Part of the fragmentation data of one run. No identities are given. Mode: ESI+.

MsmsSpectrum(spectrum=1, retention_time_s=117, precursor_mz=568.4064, peaks=[(568.407,10),(510.354,100),(492.342,8),(184.073,12),(104.107,3)])

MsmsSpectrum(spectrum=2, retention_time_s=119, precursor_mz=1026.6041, peaks=[(1026.595,16),(1019.734,7),(517.364,6),(516.376,2),(510.355,100)])

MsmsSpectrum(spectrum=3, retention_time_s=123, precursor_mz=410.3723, peaks=[(410.373,100),(393.225,4),(375.251,2),(374.304,1),(352.318,2),(279.160,1),(149.023,13),(59.063,54)])

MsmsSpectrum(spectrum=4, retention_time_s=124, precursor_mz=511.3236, peaks=[(509.720,2),(493.347,39),(492.341,5),(328.292,5),(327.288,3),(258.109,2),(185.076,24),(184.073,100),(124.999,6),(105.110,5),(104.107,23),(86.097,5)])

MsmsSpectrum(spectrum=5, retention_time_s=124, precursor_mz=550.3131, peaks=[(550.310,100),(533.304,15),(533.257,11),(533.212,9),(506.201,10),(491.242,4),(491.221,14),(490.156,2),(430.187,15),(429.931,8),(399.174,13),(374.296,4),(369.222,2),(195.035,8),(193.140,6),(184.071,4),(133.063,4),(104.104,6)])

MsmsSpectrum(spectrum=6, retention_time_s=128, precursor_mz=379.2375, peaks=[(379.242,16),(362.214,12),(342.282,2),(319.220,2),(319.199,7),(318.998,6),(276.982,3),(276.965,2),(275.012,5),(274.981,3),(258.964,9),(257.003,2),(256.963,8),(250.086,100),(232.961,6),(232.075,97),(217.018,6),(214.953,38),(206.097,3),(204.081,18),(203.073,3),(196.946,2),(177.068,4),(172.941,6),(154.933,2),(149.024,6),(123.117,4),(105.035,3)])

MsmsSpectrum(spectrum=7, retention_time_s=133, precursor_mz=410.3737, peaks=[(410.372,100),(393.342,2),(393.251,2),(393.225,29),(369.231,6),(369.186,10),(328.173,2),(310.174,3),(279.157,11),(261.163,2),(261.141,8),(195.054,2),(168.995,3),(167.034,7),(150.988,4),(149.058,2),(149.025,76),(115.074,4),(71.087,4),(59.063,52),(57.071,3)])

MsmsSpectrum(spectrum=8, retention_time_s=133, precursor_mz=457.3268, peaks=[(457.328,100),(415.191,1),(397.234,2),(397.215,6),(397.147,1),(374.223,2),(356.220,8),(355.222,4),(314.214,9),(313.216,2),(313.199,5),(296.198,20),(295.191,11),(232.985,2),(217.013,1),(200.987,1),(98.976,1),(59.063,1)])

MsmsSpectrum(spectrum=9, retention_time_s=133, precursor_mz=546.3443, peaks=[(546.348,100),(487.285,34),(463.129,10),(341.319,4),(341.305,2),(195.038,27),(146.990,3),(146.981,11),(116.964,9),(59.062,2)])

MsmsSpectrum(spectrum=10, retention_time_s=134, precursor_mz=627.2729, peaks=[(627.275,100),(567.021,8),(445.039,1),(433.375,19),(360.299,5),(238.992,2),(237.085,2),(211.096,4),(195.034,2),(59.062,13)])

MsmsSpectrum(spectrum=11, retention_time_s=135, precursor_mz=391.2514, peaks=[(356.295,16),(295.207,19),(279.151,18),(196.045,19),(196.034,8),(195.036,15),(167.033,28),(166.998,52),(149.025,100),(148.987,81),(123.118,9),(113.151,12),(59.067,6),(59.062,19),(57.077,19)])

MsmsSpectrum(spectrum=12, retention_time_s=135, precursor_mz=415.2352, peaks=[(373.223,12),(355.251,4),(355.216,25),(313.204,47),(295.193,100)])

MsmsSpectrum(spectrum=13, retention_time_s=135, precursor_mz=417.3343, peaks=[(417.337,61),(400.278,13),(400.252,7),(399.330,4),(371.333,8),(357.232,21),(357.193,12),(357.020,12),(339.255,4),(319.304,12),(315.206,100),(314.211,55),(313.219,8),(313.198,12),(299.187,4),(297.220,19),(297.200,87),(296.194,28),(295.198,68),(279.209,18),(217.014,10),(195.025,23),(121.104,2),(60.063,3),(59.062,15)])

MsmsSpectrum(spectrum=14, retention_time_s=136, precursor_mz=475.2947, peaks=[(415.236,6),(373.224,12),(355.215,33),(331.217,3),(313.205,44),(295.194,100)])

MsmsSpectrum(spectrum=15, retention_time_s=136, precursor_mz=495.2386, peaks=[(495.236,32),(477.148,5),(453.215,5),(453.158,15),(435.224,40),(393.172,97),(301.221,12),(301.208,25),(301.082,4),(301.067,4),(295.193,28),(238.999,100),(217.051,10),(217.017,26),(136.933,43)])

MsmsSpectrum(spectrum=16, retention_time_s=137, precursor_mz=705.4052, peaks=[(705.414,100),(688.500,9),(682.396,36),(664.391,30),(664.368,9),(645.382,21),(612.280,17),(603.395,4),(585.430,12),(585.390,20),(585.370,18),(473.253,11),(449.209,14),(448.990,31),(407.192,3),(392.169,7),(389.168,13),(313.201,12),(254.968,11)])

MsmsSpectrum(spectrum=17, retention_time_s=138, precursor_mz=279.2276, peaks=[(219.109,2),(219.088,7),(219.055,20),(219.016,6),(205.083,6),(201.046,47),(177.043,10),(177.006,20),(173.052,5),(171.036,3),(159.032,34),(158.996,52),(149.024,54),(116.987,8),(98.976,100),(71.954,2)])

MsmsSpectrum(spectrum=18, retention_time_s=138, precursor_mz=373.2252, peaks=[(356.111,25),(355.223,19),(355.206,4),(332.201,11),(315.156,8),(315.063,8),(313.201,55),(295.196,100),(98.978,2),(59.062,4)])

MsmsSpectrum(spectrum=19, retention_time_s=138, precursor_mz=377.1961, peaks=[(377.198,100),(336.175,2),(319.169,3),(317.191,25),(317.023,4),(295.197,9),(274.972,8),(256.968,23),(238.924,6),(214.957,4),(196.916,6),(195.043,2),(123.118,2),(116.968,1),(98.980,2)])

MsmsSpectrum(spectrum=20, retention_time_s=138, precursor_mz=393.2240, peaks=[(393.221,20),(376.257,100),(333.161,48),(311.185,9),(302.189,22),(295.192,6),(253.092,12),(217.017,31),(167.030,6),(149.023,53),(136.935,18),(71.089,6),(59.062,10)])

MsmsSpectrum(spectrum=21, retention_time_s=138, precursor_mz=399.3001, peaks=[(381.311,19),(358.200,22),(357.282,11),(357.252,39),(339.267,11),(339.239,38),(338.973,7),(338.952,7),(321.235,14),(317.169,14),(316.204,14),(315.257,10),(315.226,17),(310.318,10),(310.288,10),(299.169,32),(299.157,37),(297.225,38),(279.241,3),(279.217,100),(217.018,19),(201.042,8),(199.071,41),(143.014,7),(59.063,26),(57.072,4)])

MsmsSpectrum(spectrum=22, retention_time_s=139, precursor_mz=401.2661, peaks=[(401.267,100),(360.184,2),(359.973,1),(341.098,11),(340.982,2),(299.231,1),(299.216,1),(289.071,14),(281.217,10),(240.233,4),(195.038,1),(59.063,1)])

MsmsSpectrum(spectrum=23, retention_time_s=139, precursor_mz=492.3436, peaks=[(492.341,100),(475.295,20),(433.271,7),(419.235,11),(363.207,1),(363.172,15),(313.210,1),(307.110,8),(281.046,1),(251.045,5),(235.076,1),(163.019,2),(161.096,1),(124.997,1),(86.098,2),(57.073,1)])

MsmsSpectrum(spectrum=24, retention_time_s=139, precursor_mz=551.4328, peaks=[(551.435,71),(491.217,4),(369.123,3),(357.263,2),(331.202,6),(313.205,46),(312.704,2),(295.195,100),(184.069,3)])

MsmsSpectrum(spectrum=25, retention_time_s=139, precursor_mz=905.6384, peaks=[(845.621,100),(845.575,18),(785.457,3),(667.414,9),(649.408,45),(649.381,3)])

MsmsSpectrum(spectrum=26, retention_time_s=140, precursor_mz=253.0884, peaks=[(253.088,10),(195.036,100),(152.990,3),(134.979,7),(116.968,74),(114.953,5),(88.938,3),(59.063,45)])

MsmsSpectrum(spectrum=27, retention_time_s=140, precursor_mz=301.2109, peaks=[(301.210,100),(260.061,1),(198.989,1),(188.990,1),(180.977,16),(156.972,2),(132.939,2),(62.064,2)])

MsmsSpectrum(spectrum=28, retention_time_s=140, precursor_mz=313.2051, peaks=[(313.207,56),(296.211,3),(296.197,3),(295.194,100),(205.086,10),(151.142,3),(149.024,55),(91.055,55),(59.064,5),(57.072,3)])

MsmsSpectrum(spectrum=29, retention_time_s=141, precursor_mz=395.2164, peaks=[(395.220,100),(377.193,12),(376.989,3),(372.211,5),(372.190,3),(354.203,6),(354.190,4),(335.180,7),(334.931,3),(331.170,4),(314.980,3),(313.166,31),(311.146,1),(219.058,11),(209.075,5),(201.043,63),(195.120,13),(195.034,2),(185.009,9),(177.003,3),(173.008,3),(170.995,7),(158.993,5),(156.976,10),(140.985,12),(98.939,3)])

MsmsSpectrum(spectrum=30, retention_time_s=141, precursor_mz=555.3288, peaks=[(555.331,25),(497.275,100),(495.250,6),(495.230,21),(453.221,6),(441.213,10),(435.215,28),(411.183,13),(395.212,4),(393.177,14),(393.166,6),(372.100,8),(356.070,7),(355.064,10),(295.202,2),(239.009,3),(238.996,10),(217.016,8),(136.932,5)])

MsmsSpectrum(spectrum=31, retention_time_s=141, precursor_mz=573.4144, peaks=[(573.409,30),(513.203,14),(511.210,5),(471.210,5),(471.187,41),(453.182,100),(317.184,9),(313.210,3),(274.972,4),(256.965,6),(217.016,7),(195.033,10),(116.963,5)])

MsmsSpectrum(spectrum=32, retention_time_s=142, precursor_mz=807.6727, peaks=[(747.427,100),(747.373,63),(747.277,29),(745.394,7),(705.354,47),(649.426,7),(551.437,21),(551.420,13),(551.177,6),(551.142,13),(491.240,16),(313.206,28),(295.190,51),(184.077,25)])

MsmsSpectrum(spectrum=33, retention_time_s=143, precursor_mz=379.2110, peaks=[(341.776,5),(298.948,4),(276.954,26),(258.970,12),(258.954,4),(256.969,21),(217.018,100),(214.953,100),(196.939,14),(154.933,6),(151.958,3),(149.021,19),(124.119,26),(123.122,3),(123.115,21),(98.978,5),(81.073,10)])

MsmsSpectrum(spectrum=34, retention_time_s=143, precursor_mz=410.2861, peaks=[(393.229,63),(279.162,10),(261.152,20),(181.929,2),(167.031,3),(149.022,100),(115.075,13),(98.092,5),(59.062,26)])

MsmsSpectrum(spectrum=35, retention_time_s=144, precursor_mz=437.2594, peaks=[(437.261,53),(395.221,9),(395.202,14),(377.198,100),(334.998,3),(334.908,5),(332.939,3),(323.122,8),(316.984,21),(274.971,13),(256.965,68),(195.027,4),(59.063,25)])

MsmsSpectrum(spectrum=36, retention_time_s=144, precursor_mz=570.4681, peaks=[(570.466,100),(553.390,3),(553.174,1),(385.277,7),(376.314,8),(376.291,1),(371.229,12),(311.295,21),(265.167,3),(215.128,11),(133.090,1)])

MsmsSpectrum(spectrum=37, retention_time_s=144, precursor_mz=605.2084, peaks=[(605.208,100),(603.245,7),(411.046,49),(217.044,1),(217.017,58),(59.063,14)])

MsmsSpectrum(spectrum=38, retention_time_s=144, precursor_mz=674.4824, peaks=[(674.475,71),(657.500,5),(657.440,18),(639.446,100),(616.217,2),(614.222,18),(612.146,2),(483.366,48),(469.368,7),(469.348,4),(469.337,27),(401.238,9),(401.213,41),(401.191,4),(383.211,32),(383.181,7),(369.210,16),(237.085,6),(227.131,23),(213.118,3),(213.108,15),(184.073,16),(157.088,12),(81.073,2)])

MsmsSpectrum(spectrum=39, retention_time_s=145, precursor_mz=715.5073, peaks=[(715.517,100),(671.157,11),(655.422,38),(655.400,24),(655.185,7),(653.317,4),(653.290,7),(555.188,3),(551.147,13),(521.271,3),(465.231,9),(195.036,7),(104.110,3),(59.063,3)])

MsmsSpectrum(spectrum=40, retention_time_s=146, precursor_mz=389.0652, peaks=[(389.062,7),(371.051,16),(195.035,100),(152.990,3),(134.979,4),(116.968,40)])

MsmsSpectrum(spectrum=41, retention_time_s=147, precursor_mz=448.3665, peaks=[(448.360,100),(405.182,6),(387.981,4),(372.048,5),(311.290,4),(254.091,5),(253.091,7),(196.033,7),(195.035,14),(134.977,2),(116.966,7),(59.063,49)])

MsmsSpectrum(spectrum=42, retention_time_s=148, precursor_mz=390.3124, peaks=[(390.314,99),(372.303,15),(372.057,22),(355.282,5),(354.339,16),(337.306,8),(336.325,100),(329.961,5),(319.298,54),(301.290,27),(280.261,4),(207.173,4),(196.039,62),(195.035,58),(175.147,4),(161.133,4),(147.122,6),(135.983,4),(135.118,4),(134.978,5),(123.118,4),(119.084,5),(117.972,7),(116.968,19),(97.104,4),(95.087,5),(83.087,5),(81.071,6)])

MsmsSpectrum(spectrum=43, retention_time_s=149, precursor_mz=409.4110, peaks=[(409.414,100),(392.308,41),(374.310,15),(368.227,2),(354.343,2),(338.327,3),(336.326,29),(327.226,23),(319.300,13),(307.981,13),(301.286,7),(288.968,3),(286.941,3),(270.281,5),(251.054,3),(217.017,6),(215.120,2),(196.123,2),(195.132,3),(195.036,4),(163.143,2),(135.120,2),(133.086,2),(123.115,2),(98.105,3),(98.095,2),(97.103,2),(58.068,8)])

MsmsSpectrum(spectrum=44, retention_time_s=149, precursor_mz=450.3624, peaks=[(450.365,72),(433.147,4),(405.996,2),(196.038,4),(195.036,100),(149.026,3),(141.128,3),(134.979,3),(116.969,8),(59.063,39)])

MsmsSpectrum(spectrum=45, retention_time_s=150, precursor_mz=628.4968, peaks=[(628.497,100),(611.478,19),(608.287,2),(593.435,2),(568.280,5),(568.209,1),(568.171,7),(567.442,1),(546.358,2),(546.344,1),(465.241,2),(440.313,3),(434.380,10),(434.316,2),(415.263,4),(415.247,2),(371.094,2),(361.291,4),(355.065,2),(329.304,1),(309.201,2),(285.279,1),(281.054,1),(265.161,1),(177.114,5),(133.087,4),(89.062,2),(57.073,1)])

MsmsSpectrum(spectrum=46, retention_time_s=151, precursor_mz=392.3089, peaks=[(392.310,100),(375.306,9),(374.304,14),(374.246,5),(354.339,51),(338.337,16),(337.315,4),(337.298,7),(336.328,71),(321.301,5),(319.303,37),(301.302,6),(301.284,10),(289.948,30),(277.283,4),(271.944,32),(271.932,8),(268.254,6),(207.209,8),(161.136,9),(150.021,9),(149.023,12),(123.117,7),(109.098,4),(97.100,6),(95.086,5),(81.084,7),(69.074,3)])

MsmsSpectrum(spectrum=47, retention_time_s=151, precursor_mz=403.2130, peaks=[(403.214,100),(343.219,14),(342.984,21),(282.955,10),(280.927,3),(256.941,3),(238.996,9),(209.079,8)])

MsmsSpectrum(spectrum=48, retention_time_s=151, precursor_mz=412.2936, peaks=[(412.294,81),(376.355,3),(376.319,100),(311.294,4),(293.002,7),(232.981,7),(218.022,21),(217.017,26),(184.076,2),(150.020,3),(59.064,13)])

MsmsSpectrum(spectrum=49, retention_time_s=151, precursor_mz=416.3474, peaks=[(416.348,31),(399.341,16),(399.316,3),(399.285,4),(399.249,100),(381.307,4),(380.365,7),(378.315,4),(299.162,44),(296.195,8),(222.149,5),(199.087,5),(199.066,5),(59.064,23),(57.073,2)])

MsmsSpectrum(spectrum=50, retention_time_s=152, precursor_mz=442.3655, peaks=[(442.362,21),(425.308,7),(407.289,3),(407.261,4),(382.235,20),(381.240,3),(340.218,23),(339.220,6),(327.296,2),(322.211,100),(321.209,25),(263.208,3),(59.063,13)])

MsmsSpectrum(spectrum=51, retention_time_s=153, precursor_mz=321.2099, peaks=[(321.208,100),(262.977,9),(260.982,11),(260.907,9),(240.984,12),(223.108,2),(218.979,16),(216.979,8),(200.971,10),(154.934,2),(149.021,5),(110.975,4),(71.089,4),(59.060,4)])

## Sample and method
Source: Mus musculus
Material: Retina
Genotype: db/m control
Health: control
Method: positive ion mode
Study: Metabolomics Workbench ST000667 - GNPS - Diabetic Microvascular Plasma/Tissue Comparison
